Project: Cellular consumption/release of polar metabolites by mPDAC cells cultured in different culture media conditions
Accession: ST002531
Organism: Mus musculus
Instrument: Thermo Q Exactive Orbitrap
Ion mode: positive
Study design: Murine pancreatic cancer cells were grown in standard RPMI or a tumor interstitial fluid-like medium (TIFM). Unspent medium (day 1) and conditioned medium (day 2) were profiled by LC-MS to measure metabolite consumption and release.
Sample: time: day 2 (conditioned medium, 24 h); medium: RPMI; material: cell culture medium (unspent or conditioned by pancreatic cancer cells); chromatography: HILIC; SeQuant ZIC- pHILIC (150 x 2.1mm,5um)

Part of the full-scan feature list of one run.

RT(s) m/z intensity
415 115.961 8.1e4
415 341.050 6.0e4
415 753.897 5.8e4
416 191.085 4.0e5
416 150.079 2.8e5
416 102.055 1.9e5
416 424.059 1.5e5
416 148.118 1.4e5
416 553.884 1.4e5
416 205.108 1.0e5
416 133.028 9.3e4
416 224.129 8.3e4
416 188.129 7.5e4
416 159.583 6.7e4
416 500.891 5.6e4
416 134.118 5.4e4
417 146.060 5.6e5
417 150.070 2.2e5
417 170.061 2.0e5
417 150.086 1.7e5
417 240.171 1.2e5
417 150.036 1.2e5
417 246.124 1.2e5
417 154.072 1.1e5
417 356.372 1.1e5
417 118.066 9.7e4
417 367.237 9.5e4
417 115.969 6.5e4
417 162.562 5.9e4
417 416.187 5.4e4
417 74.208 5.2e4
418 151.056 3.8e5
418 216.135 2.9e5
418 138.049 2.8e5
418 150.070 1.8e5
418 227.080 1.0e5
418 190.050 8.7e4
418 212.128 7.7e4
418 419.317 6.4e4
418 116.071 5.8e4
